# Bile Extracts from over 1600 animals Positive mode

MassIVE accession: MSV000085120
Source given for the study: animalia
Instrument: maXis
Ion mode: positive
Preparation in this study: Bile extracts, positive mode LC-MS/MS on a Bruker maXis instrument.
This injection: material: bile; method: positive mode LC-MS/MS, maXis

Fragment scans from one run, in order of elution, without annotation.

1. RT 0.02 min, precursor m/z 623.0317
(269.9377 m/z, 51);
(289.9466 m/z, 73);
(290.9283 m/z, 43);
(291.9437 m/z, 50);
(309.9532 m/z, 51);
(331.9537 m/z, 146);
(333.9516 m/z, 48);
(351.9603 m/z, 85);
(353.9509 m/z, 65);
(391.9758 m/z, 51);
(393.9713 m/z, 226);
(413.9774 m/z, 151);
(415.9738 m/z, 176);
(455.9906 m/z, 225);
(457.9843 m/z, 86);
(475.9949 m/z, 266);
(477.9879 m/z, 434);
(478.9843 m/z, 44);
(540.0048 m/z, 989);
(541.0079 m/z, 129);
(558.0166 m/z, 378);
(623.0330 m/z, 1000)

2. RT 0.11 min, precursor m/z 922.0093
(301.1406 m/z, 1000);
(302.1097 m/z, 63);
(302.1488 m/z, 150);
(342.1683 m/z, 54);
(644.0170 m/z, 73);
(922.0097 m/z, 782)

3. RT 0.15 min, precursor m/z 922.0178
(175.0401 m/z, 42);
(269.2169 m/z, 42);
(301.1420 m/z, 1000);
(302.1450 m/z, 226);
(303.1194 m/z, 42);
(319.1480 m/z, 51);
(363.0722 m/z, 46);
(643.9666 m/z, 65);
(644.0025 m/z, 113);
(678.9585 m/z, 42);
(743.6857 m/z, 40);
(922.0067 m/z, 516)

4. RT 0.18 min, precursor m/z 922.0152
(301.0374 m/z, 45);
(301.0702 m/z, 54);
(301.1423 m/z, 1000);
(302.1445 m/z, 245);
(336.2353 m/z, 40);
(644.0049 m/z, 95);
(922.0094 m/z, 724)

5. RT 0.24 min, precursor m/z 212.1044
(96.0585 m/z, 30);
(97.0770 m/z, 45);
(109.0827 m/z, 110);
(124.0905 m/z, 1000);
(125.0926 m/z, 129);
(138.0631 m/z, 29);
(149.0648 m/z, 33);
(153.0670 m/z, 51);
(170.0945 m/z, 128);
(194.9458 m/z, 33);
(202.9726 m/z, 36)

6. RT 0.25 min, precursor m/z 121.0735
(95.0698 m/z, 373);
(96.0710 m/z, 453);
(97.0831 m/z, 326);
(105.0577 m/z, 97);
(107.0661 m/z, 370);
(109.0649 m/z, 390);
(109.0810 m/z, 1000)

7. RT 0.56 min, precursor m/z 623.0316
(269.9379 m/z, 50);
(287.9469 m/z, 43);
(289.9428 m/z, 73);
(290.9302 m/z, 45);
(291.9400 m/z, 46);
(331.9542 m/z, 102);
(351.9588 m/z, 83);
(353.9581 m/z, 47);
(373.9639 m/z, 55);
(393.9718 m/z, 199);
(395.9690 m/z, 44);
(413.9747 m/z, 136);
(415.9704 m/z, 149);
(455.9871 m/z, 168);
(457.9869 m/z, 82);
(475.9920 m/z, 236);
(477.9889 m/z, 400);
(478.9792 m/z, 57);
(540.0054 m/z, 1000);
(541.0107 m/z, 122);
(558.0182 m/z, 362);
(623.0314 m/z, 881)

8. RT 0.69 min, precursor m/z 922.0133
(271.0340 m/z, 45);
(297.0165 m/z, 45);
(301.0846 m/z, 55);
(301.1388 m/z, 685);
(302.1242 m/z, 58);
(302.1513 m/z, 119);
(643.9786 m/z, 57);
(922.0121 m/z, 1000)

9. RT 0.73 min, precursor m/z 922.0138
(300.9086 m/z, 54);
(301.0002 m/z, 55);
(301.0938 m/z, 81);
(301.1457 m/z, 922);
(302.1417 m/z, 133);
(363.2379 m/z, 65);
(622.0292 m/z, 95);
(643.9774 m/z, 99);
(644.0319 m/z, 91);
(922.0164 m/z, 1000)

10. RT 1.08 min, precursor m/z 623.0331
(287.9491 m/z, 46);
(289.9433 m/z, 65);
(290.9247 m/z, 49);
(291.9413 m/z, 45);
(329.9559 m/z, 45);
(331.9538 m/z, 141);
(333.9479 m/z, 42);
(351.9591 m/z, 97);
(352.9466 m/z, 50);
(353.9575 m/z, 49);
(393.9696 m/z, 200);
(413.9771 m/z, 144);
(415.9701 m/z, 137);
(455.9859 m/z, 206);
(457.9799 m/z, 87);
(475.9927 m/z, 218);
(477.9912 m/z, 397);
(540.0054 m/z, 1000);
(541.0059 m/z, 108);
(558.0188 m/z, 362);
(559.0229 m/z, 44);
(623.0329 m/z, 905)

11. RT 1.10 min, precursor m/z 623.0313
(269.9362 m/z, 41);
(287.9510 m/z, 50);
(289.9451 m/z, 96);
(291.9422 m/z, 42);
(331.9535 m/z, 105);
(333.9527 m/z, 55);
(351.9605 m/z, 81);
(353.9605 m/z, 53);
(373.9650 m/z, 44);
(393.9705 m/z, 214);
(395.9713 m/z, 44);
(413.9756 m/z, 155);
(415.9719 m/z, 129);
(455.9897 m/z, 216);
(457.9885 m/z, 65);
(475.9933 m/z, 184);
(477.9900 m/z, 367);
(478.9805 m/z, 43);
(540.0057 m/z, 1000);
(541.0126 m/z, 133);
(558.0183 m/z, 336);
(623.0335 m/z, 809)

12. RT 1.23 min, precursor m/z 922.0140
(260.8447 m/z, 51);
(301.1390 m/z, 983);
(302.1255 m/z, 85);
(319.1386 m/z, 44);
(404.8029 m/z, 47);
(457.0014 m/z, 46);
(644.0086 m/z, 77);
(922.0140 m/z, 1000)

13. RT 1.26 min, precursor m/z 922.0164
(276.2063 m/z, 45);
(301.0764 m/z, 79);
(301.1396 m/z, 1000);
(302.1406 m/z, 187);
(537.5246 m/z, 49);
(643.9897 m/z, 113);
(922.0067 m/z, 792)

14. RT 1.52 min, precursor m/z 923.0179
(301.0812 m/z, 105);
(301.1403 m/z, 1000);
(302.1463 m/z, 261);
(643.9852 m/z, 79);
(695.9534 m/z, 79);
(923.0140 m/z, 254)

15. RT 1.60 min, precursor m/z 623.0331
(269.9397 m/z, 47);
(287.9499 m/z, 47);
(289.9427 m/z, 86);
(291.9387 m/z, 52);
(331.9521 m/z, 120);
(333.9527 m/z, 41);
(351.9597 m/z, 89);
(353.9561 m/z, 51);
(393.9704 m/z, 239);
(395.9666 m/z, 42);
(413.9773 m/z, 138);
(415.9737 m/z, 154);
(455.9863 m/z, 220);
(457.9774 m/z, 57);
(475.9905 m/z, 258);
(477.9886 m/z, 386);
(478.9856 m/z, 40);
(540.0064 m/z, 1000);
(541.0102 m/z, 142);
(558.0181 m/z, 294);
(559.0256 m/z, 50);
(623.0322 m/z, 903)

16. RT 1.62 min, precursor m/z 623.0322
(245.9393 m/z, 43);
(269.9389 m/z, 58);
(274.9335 m/z, 44);
(289.9427 m/z, 69);
(290.9276 m/z, 60);
(331.9536 m/z, 136);
(351.9543 m/z, 79);
(352.9499 m/z, 56);
(373.9639 m/z, 51);
(393.9715 m/z, 280);
(395.9632 m/z, 55);
(413.9751 m/z, 162);
(415.9739 m/z, 157);
(455.9879 m/z, 229);
(457.9856 m/z, 89);
(475.9913 m/z, 219);
(477.9905 m/z, 386);
(478.9908 m/z, 47);
(540.0058 m/z, 1000);
(541.0127 m/z, 127);
(558.0194 m/z, 362);
(623.0334 m/z, 995)

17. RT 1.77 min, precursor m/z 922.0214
(301.1439 m/z, 1000);
(302.1155 m/z, 62);
(302.1509 m/z, 130);
(310.9116 m/z, 52);
(644.0126 m/z, 161);
(922.0140 m/z, 846)

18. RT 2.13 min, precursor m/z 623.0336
(269.9387 m/z, 58);
(289.9438 m/z, 83);
(291.9381 m/z, 46);
(309.9519 m/z, 46);
(331.9546 m/z, 118);
(351.9643 m/z, 72);
(352.9468 m/z, 47);
(353.9563 m/z, 49);
(391.9757 m/z, 44);
(393.9696 m/z, 265);
(395.9664 m/z, 51);
(413.9756 m/z, 145);
(415.9724 m/z, 158);
(455.9857 m/z, 173);
(457.9858 m/z, 74);
(475.9889 m/z, 195);
(477.9896 m/z, 436);
(540.0069 m/z, 925);
(540.9993 m/z, 119);
(558.0167 m/z, 391);
(559.0278 m/z, 47);
(623.0308 m/z, 1000)

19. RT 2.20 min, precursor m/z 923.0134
(245.0672 m/z, 76);
(301.0812 m/z, 159);
(301.1407 m/z, 1000);
(302.1070 m/z, 84);
(302.1437 m/z, 273);
(644.0012 m/z, 145);
(646.8521 m/z, 87);
(923.0109 m/z, 238)

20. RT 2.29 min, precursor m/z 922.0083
(259.9365 m/z, 51);
(301.0784 m/z, 78);
(301.1410 m/z, 1000);
(302.1458 m/z, 217);
(644.0146 m/z, 134);
(922.0134 m/z, 684)

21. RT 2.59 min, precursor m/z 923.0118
(301.0719 m/z, 1000);
(301.1397 m/z, 698);
(302.0760 m/z, 206);
(303.0754 m/z, 110);
(337.0977 m/z, 50);
(456.9494 m/z, 48);
(644.0055 m/z, 93);
(688.8403 m/z, 52);
(801.4709 m/z, 55);
(923.0241 m/z, 118)

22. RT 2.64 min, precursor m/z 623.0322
(245.9361 m/z, 41);
(289.9429 m/z, 92);
(290.9321 m/z, 49);
(291.9399 m/z, 56);
(329.9574 m/z, 43);
(331.9543 m/z, 129);
(351.9551 m/z, 77);
(353.9486 m/z, 49);
(373.9656 m/z, 49);
(393.9702 m/z, 218);
(413.9732 m/z, 128);
(415.9714 m/z, 140);
(455.9865 m/z, 168);
(457.9831 m/z, 52);
(475.9930 m/z, 214);
(477.9879 m/z, 329);
(478.9845 m/z, 52);
(540.0065 m/z, 1000);
(541.0088 m/z, 125);
(558.0176 m/z, 348);
(559.0226 m/z, 46);
(623.0305 m/z, 872)

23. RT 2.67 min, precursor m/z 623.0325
(125.9972 m/z, 53);
(287.9454 m/z, 54);
(289.9425 m/z, 76);
(290.9232 m/z, 40);
(331.9526 m/z, 141);
(351.9594 m/z, 119);
(353.9556 m/z, 59);
(393.9671 m/z, 255);
(395.9577 m/z, 64);
(413.9746 m/z, 163);
(415.9734 m/z, 148);
(416.9646 m/z, 43);
(455.9859 m/z, 205);
(457.9799 m/z, 65);
(475.9896 m/z, 199);
(477.9880 m/z, 428);
(478.9907 m/z, 49);
(540.0068 m/z, 1000);
(541.0078 m/z, 116);
(558.0190 m/z, 335);
(559.0256 m/z, 49);
(623.0309 m/z, 846)

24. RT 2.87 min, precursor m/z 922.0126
(301.1391 m/z, 748);
(302.1240 m/z, 169);
(319.1020 m/z, 52);
(502.7025 m/z, 51);
(644.0055 m/z, 120);
(922.0095 m/z, 1000)

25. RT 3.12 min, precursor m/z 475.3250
(99.9935 m/z, 23);
(107.0562 m/z, 26);
(114.0804 m/z, 19);
(220.0624 m/z, 18);
(275.1318 m/z, 19);
(289.1206 m/z, 19);
(457.3099 m/z, 18);
(475.3230 m/z, 1000)

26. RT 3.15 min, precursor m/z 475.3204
(105.0685 m/z, 34);
(185.1287 m/z, 35);
(231.0557 m/z, 34);
(260.0536 m/z, 37);
(317.1236 m/z, 36);
(475.3268 m/z, 1000)

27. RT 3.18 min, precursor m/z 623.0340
(269.9397 m/z, 53);
(287.9492 m/z, 48);
(289.9446 m/z, 69);
(291.9402 m/z, 47);
(329.9580 m/z, 52);
(331.9557 m/z, 140);
(333.9489 m/z, 49);
(351.9620 m/z, 69);
(353.9578 m/z, 58);
(373.9591 m/z, 48);
(393.9704 m/z, 252);
(413.9776 m/z, 157);
(415.9728 m/z, 149);
(455.9890 m/z, 216);
(457.9840 m/z, 61);
(475.9923 m/z, 247);
(477.9891 m/z, 368);
(478.9797 m/z, 57);
(540.0073 m/z, 1000);
(541.0132 m/z, 123);
(558.0158 m/z, 322);
(623.0319 m/z, 790)

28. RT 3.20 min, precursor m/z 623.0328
(204.9763 m/z, 43);
(287.9491 m/z, 42);
(289.9413 m/z, 76);
(290.9299 m/z, 51);
(331.9556 m/z, 124);
(349.9669 m/z, 45);
(351.9584 m/z, 82);
(353.9556 m/z, 51);
(393.9682 m/z, 222);
(395.9613 m/z, 43);
(413.9749 m/z, 144);
(415.9742 m/z, 137);
(455.9852 m/z, 214);
(457.9848 m/z, 81);
(475.9950 m/z, 208);
(477.9874 m/z, 384);
(478.9864 m/z, 47);
(540.0067 m/z, 1000);
(541.0118 m/z, 104);
(558.0155 m/z, 319);
(559.0204 m/z, 48);
(623.0326 m/z, 918)

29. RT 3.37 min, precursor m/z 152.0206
(97.0168 m/z, 86);
(98.0900 m/z, 60);
(108.0463 m/z, 69);
(109.0164 m/z, 444);
(110.0204 m/z, 53);
(111.0126 m/z, 80);
(117.0637 m/z, 45);
(118.9466 m/z, 37);
(119.0430 m/z, 379);
(120.0439 m/z, 90);
(123.0855 m/z, 41);
(124.0270 m/z, 506);
(125.0354 m/z, 46);
(126.0111 m/z, 37);
(134.0128 m/z, 90);
(152.0203 m/z, 1000)

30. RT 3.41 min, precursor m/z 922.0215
(301.0568 m/z, 61);
(301.1393 m/z, 875);
(302.1430 m/z, 190);
(315.0156 m/z, 56);
(316.9890 m/z, 56);
(320.8883 m/z, 62);
(321.1245 m/z, 65);
(644.0045 m/z, 94);
(922.0148 m/z, 1000)
